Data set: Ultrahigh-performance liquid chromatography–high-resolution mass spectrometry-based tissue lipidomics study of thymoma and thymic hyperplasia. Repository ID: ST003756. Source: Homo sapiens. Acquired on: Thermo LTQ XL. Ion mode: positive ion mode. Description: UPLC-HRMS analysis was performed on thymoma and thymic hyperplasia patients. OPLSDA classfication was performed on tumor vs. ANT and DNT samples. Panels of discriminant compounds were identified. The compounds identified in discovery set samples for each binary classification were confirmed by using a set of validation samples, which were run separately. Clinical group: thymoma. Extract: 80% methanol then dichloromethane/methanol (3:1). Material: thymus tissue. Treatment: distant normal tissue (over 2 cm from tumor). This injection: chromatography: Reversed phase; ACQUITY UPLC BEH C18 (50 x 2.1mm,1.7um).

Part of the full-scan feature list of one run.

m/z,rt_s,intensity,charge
339.338,893,4.5e3,-
765.577,893,4.4e3,-
928.759,893,3.7e3,-
186.149,893,3.2e3,-
355.368,893,3.1e3,-
792.407,893,2.9e3,-
693.686,894,1.6e4,1
736.644,894,1.3e4,1
598.576,894,1.3e4,-
754.655,894,6.9e3,-
902.742,894,6.3e3,-
911.731,894,5.4e3,1
197.027,895,3.4e3,-
956.790,895,2.8e3,-
772.272,896,1.1e4,-
199.973,896,6.4e3,-
133.105,896,5.2e3,-
806.685,896,4.8e3,-
753.641,896,4.8e3,-
808.701,896,4.7e3,-
820.665,896,3.7e3,-
762.660,896,3.7e3,-
131.118,896,3.5e3,-
523.600,896,3.3e3,-
964.899,897,3.2e4,1
384.364,897,1.4e4,-
780.670,897,9.7e3,-
802.630,897,6.9e3,1
161.107,897,4.5e3,-
912.776,897,4.3e3,-
684.201,897,3.7e3,-
937.746,897,3.6e3,-
760.643,897,3.0e3,-
272.222,897,2.9e3,-
301.141,898,3.9e3,-
284.332,898,3.8e3,-
698.254,898,3.5e3,-
796.702,898,3.4e3,-
769.690,898,2.7e3,-
906.257,899,2.4e4,1
205.075,899,2.0e4,-
948.785,899,6.4e3,1
384.318,900,6.4e3,-
631.619,900,4.7e3,-
876.727,900,4.1e3,-
834.677,900,4.0e3,-
802.645,900,3.4e3,-
145.017,900,3.4e3,-
201.009,900,2.8e3,-
620.633,901,1.9e4,1
812.696,901,1.9e4,1
920.755,901,7.8e3,-
385.341,901,6.6e3,-
213.005,901,6.1e3,-
768.671,901,5.9e3,1
799.912,901,5.0e3,-
966.423,901,4.7e3,-
808.665,901,4.3e3,-
910.744,901,3.9e3,-
132.065,901,3.5e3,-
821.703,901,3.3e3,-
315.568,901,3.1e3,-
919.915,902,8.0e3,1
903.746,902,4.4e3,-
724.607,902,3.6e3,-
635.644,902,3.2e3,-
429.415,903,1.5e4,-
385.359,903,8.1e3,-
199.982,903,7.4e3,-
273.494,903,5.6e3,-
384.391,903,3.5e3,-
938.780,903,3.5e3,-
615.742,903,3.3e3,-
424.302,903,3.0e3,-
384.335,904,1.8e4,-
198.106,904,1.3e4,-
338.330,904,1.1e4,-
848.697,904,3.7e3,-
426.321,904,3.7e3,-
157.133,904,3.3e3,-
818.719,905,9.8e3,-
624.628,905,8.3e3,1
923.773,905,4.2e3,-
850.713,905,3.7e3,-
198.186,905,2.7e3,-
429.340,905,2.7e3,-
393.290,906,4.0e3,-
250.972,906,3.8e3,-
779.664,906,3.6e3,-
259.966,906,2.7e3,-
794.686,907,1.3e4,1
151.061,907,6.8e3,-
172.064,907,4.6e3,-
824.697,907,3.2e3,-
918.738,908,5.9e3,-
460.268,908,4.9e3,-
1071.328,908,4.9e3,1
799.899,908,4.8e3,-
187.047,908,2.8e3,-
158.964,908,2.7e3,-
799.641,908,2.7e3,-
829.713,909,1.7e4,1
401.373,909,7.3e3,-
385.340,909,5.8e3,-
922.770,909,5.7e3,-
974.801,909,4.4e3,-
929.763,909,4.1e3,-
681.686,909,3.7e3,-
593.596,909,3.7e3,-
566.568,909,3.3e3,-
860.732,910,7.8e3,1
891.704,910,4.3e3,-
284.295,910,4.1e3,-
880.714,910,3.3e3,-
362.326,910,3.2e3,-
668.655,910,3.1e3,-
414.358,910,3.0e3,-
384.330,911,1.4e4,-
238.095,911,9.5e3,-
596.596,911,8.0e3,1
384.372,911,7.7e3,-
834.716,911,6.0e3,-
662.643,911,4.5e3,-
178.037,911,4.5e3,-
239.147,911,3.3e3,-
935.733,911,3.2e3,-
629.553,911,3.2e3,-
174.055,911,3.1e3,-
644.609,911,2.9e3,-
181.102,911,2.8e3,-
822.717,912,6.1e3,1
100.112,912,6.1e3,-
172.097,912,3.5e3,-
339.334,912,5.9e3,-
384.306,912,4.1e3,-
786.636,912,3.3e3,-
944.755,912,3.3e3,-
194.118,912,2.8e3,-
384.325,913,8.8e3,-
628.549,913,5.2e3,-
937.748,913,4.3e3,-
429.379,913,3.8e3,-
668.618,913,3.6e3,-
135.002,913,3.4e3,-
158.117,913,3.2e3,-
586.540,913,3.0e3,-
741.643,913,2.9e3,-
670.633,914,7.4e3,1
913.767,914,7.4e3,-
909.713,914,6.7e3,-
837.736,914,4.6e3,-
385.366,914,4.4e3,-
429.434,914,3.3e3,-
384.399,914,2.9e3,-
118.122,914,2.9e3,-
642.602,915,3.3e4,1
429.396,915,9.8e3,-
935.809,915,7.3e3,-
940.795,915,7.2e3,1
608.633,915,6.6e3,1
287.074,915,5.8e3,-
950.802,915,5.0e3,-
408.335,915,4.3e3,-
146.117,915,3.0e3,-
755.659,915,2.8e3,-
684.613,916,2.2e4,1
384.336,916,2.2e4,-
647.557,916,1.1e4,1
679.706,916,6.8e3,1
879.746,916,4.5e3,-
161.071,916,4.3e3,-
128.070,916,4.1e3,-
773.276,916,4.0e3,-
821.705,916,3.4e3,-
193.974,916,3.4e3,-
710.518,916,3.2e3,-
272.223,916,2.9e3,-
318.944,917,3.9e3,-
856.714,917,3.7e3,-
488.393,917,3.3e3,-
930.774,918,1.5e4,-
738.659,918,1.1e4,1
130.086,918,8.2e3,-
958.805,918,7.2e3,-
812.653,918,5.4e3,1
949.788,918,4.9e3,-
663.531,918,4.7e3,-
204.123,918,3.9e3,-
710.628,919,1.7e4,1
846.291,919,1.5e4,1
503.976,919,9.8e3,2
199.979,919,7.8e3,-
947.772,919,4.4e3,-
757.575,919,3.3e3,-
810.681,919,3.2e3,-
796.702,919,3.1e3,-
741.597,919,3.0e3,-
736.644,920,2.8e4,1
904.759,920,2.5e4,1
144.102,920,1.1e4,-
